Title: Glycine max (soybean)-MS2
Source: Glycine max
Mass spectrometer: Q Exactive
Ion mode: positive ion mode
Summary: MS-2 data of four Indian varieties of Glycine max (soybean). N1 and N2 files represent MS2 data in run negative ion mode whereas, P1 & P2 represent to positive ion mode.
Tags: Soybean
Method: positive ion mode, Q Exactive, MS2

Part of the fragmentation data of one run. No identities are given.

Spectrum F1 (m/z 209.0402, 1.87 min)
m/z,Relative
84.960,100
102.971,18
156.975,24
174.985,23
179.991,11
180.008,9
184.970,28
185.029,12
190.989,13
202.980,30

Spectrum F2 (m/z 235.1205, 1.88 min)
m/z,Relative
72.082,7
84.960,100
102.971,8
188.956,11
198.940,12
210.951,15
216.951,93
217.155,7
217.952,20
218.948,13

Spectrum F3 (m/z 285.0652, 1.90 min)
m/z,Relative
84.960,33
185.092,88
188.956,29
206.966,38
240.953,26
246.946,25
256.930,41
258.963,84
274.941,100
275.941,29

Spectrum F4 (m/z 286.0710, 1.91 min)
m/z,Relative
84.960,15
110.072,20
185.092,100
206.966,18
240.953,23
256.931,17
258.963,68
259.965,22
274.941,43
276.939,16

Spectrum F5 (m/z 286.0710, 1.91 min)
m/z,Relative
73.029,12
110.072,21
156.077,13
185.092,100
228.978,11
240.953,11
245.050,10
258.963,36
259.965,11
274.940,21

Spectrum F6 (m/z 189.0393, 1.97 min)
m/z,Relative
60.081,42
70.066,26
72.081,27
74.072,25
84.081,79
100.076,19
116.071,35
130.086,100
144.113,14
171.149,23

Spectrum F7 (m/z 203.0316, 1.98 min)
m/z,Relative
72.081,100
84.081,48
100.076,84
114.055,68
114.092,47
131.118,48
143.019,81
158.081,90
161.029,63
185.165,72

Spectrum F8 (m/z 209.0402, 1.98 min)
m/z,Relative
73.029,59
81.034,41
85.029,56
86.037,38
97.029,56
109.029,47
157.034,34
161.029,37
185.029,100
190.058,34

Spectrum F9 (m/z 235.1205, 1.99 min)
m/z,Relative
133.016,3
149.011,100
150.015,3
162.043,21
176.059,41
177.067,5
192.090,6

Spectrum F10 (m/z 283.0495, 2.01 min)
m/z,Relative
73.029,52
85.029,100
97.029,46
110.072,91
127.039,42
156.077,96
158.997,35
191.039,33
219.017,40
279.076,43

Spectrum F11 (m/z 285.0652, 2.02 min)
m/z,Relative
85.029,3
106.050,4
110.072,33
114.055,5
156.077,33
168.113,4
185.029,5
185.092,100
186.095,4
203.040,4

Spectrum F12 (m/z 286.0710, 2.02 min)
m/z,Relative
73.029,8
85.029,14
97.029,6
110.072,27
127.039,6
156.077,26
185.030,8
185.092,100
186.095,9
203.040,6

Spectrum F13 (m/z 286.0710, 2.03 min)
m/z,Relative
73.029,7
85.029,14
97.029,6
110.072,28
127.039,6
156.077,26
185.029,9
185.092,100
186.096,9
203.040,6

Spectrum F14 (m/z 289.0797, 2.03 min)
m/z,Relative
69.034,34
73.029,45
85.029,100
97.029,47
109.029,25
127.039,77
127.050,55
161.029,20
207.052,35
269.054,50

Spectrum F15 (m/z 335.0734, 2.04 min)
m/z,Relative
97.029,36
98.985,73
123.056,38
143.019,69
155.019,47
173.031,57
185.030,58
245.050,58
277.077,100
295.088,94

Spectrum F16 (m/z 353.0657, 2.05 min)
m/z,Relative
69.034,28
73.029,22
85.029,92
97.029,26
127.039,50
145.050,21
191.039,20
203.040,31
245.050,100
263.061,29

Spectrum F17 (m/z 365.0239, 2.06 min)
m/z,Relative
155.019,2
173.030,2
185.042,43
186.045,3
203.053,100
204.056,6
245.051,5

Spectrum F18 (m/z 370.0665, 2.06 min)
m/z,Relative
73.029,78
85.029,96
97.029,61
127.039,52
177.007,62
182.033,49
191.039,83
207.052,100
216.057,44
279.074,49

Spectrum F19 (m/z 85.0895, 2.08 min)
m/z,Relative
53.003,3
56.050,10
56.966,14
57.034,8
60.996,3
68.050,5
69.034,100
71.953,30
72.028,8
83.061,9

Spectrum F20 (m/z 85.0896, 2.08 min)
m/z,Relative
53.003,3
56.050,5
56.966,17
57.034,6
60.996,3
68.050,6
69.034,100
71.952,35
72.028,9
83.061,8

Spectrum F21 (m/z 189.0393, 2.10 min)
m/z,Relative
70.066,45
84.081,76
85.029,29
98.976,36
116.071,44
119.018,32
128.071,83
130.086,100
141.102,62
187.108,39

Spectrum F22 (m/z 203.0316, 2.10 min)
m/z,Relative
70.066,60
88.087,39
114.055,49
116.071,61
128.071,46
141.102,59
143.019,100
158.081,66
161.029,67
187.108,38

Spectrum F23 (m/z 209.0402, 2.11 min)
m/z,Relative
73.029,32
85.029,48
97.029,28
100.025,28
109.029,27
131.019,27
150.956,44
157.034,28
185.030,100
196.009,32

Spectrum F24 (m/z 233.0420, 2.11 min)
m/z,Relative
72.081,54
98.976,36
116.071,16
127.024,37
143.002,31
143.019,21
145.035,100
146.036,16
157.034,17
173.030,21

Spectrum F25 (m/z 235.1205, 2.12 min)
m/z,Relative
72.081,58
85.029,33
98.976,100
116.071,65
116.986,51
143.002,81
145.035,87
147.031,43
161.012,55
165.007,60

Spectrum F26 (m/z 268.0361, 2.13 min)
m/z,Relative
85.029,68
91.058,45
93.037,35
110.072,100
156.077,82
176.082,32
207.018,69
221.103,80
249.098,42
266.160,61

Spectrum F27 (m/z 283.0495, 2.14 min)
m/z,Relative
73.029,36
85.029,81
97.029,36
110.072,79
114.103,28
127.039,34
138.055,100
150.077,58
156.077,68
191.039,27

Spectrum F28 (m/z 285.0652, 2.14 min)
m/z,Relative
70.066,9
84.045,20
85.029,16
110.072,34
116.071,9
130.050,11
156.077,30
185.092,100
191.050,7
227.102,9

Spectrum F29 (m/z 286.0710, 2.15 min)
m/z,Relative
69.034,9
73.029,11
84.045,16
85.029,29
97.029,12
110.072,26
127.039,12
156.077,22
185.092,100
229.154,11

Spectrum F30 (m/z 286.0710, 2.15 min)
m/z,Relative
69.034,11
73.029,11
84.045,12
85.029,29
97.029,13
110.072,25
127.039,12
156.077,21
174.018,10
185.092,100
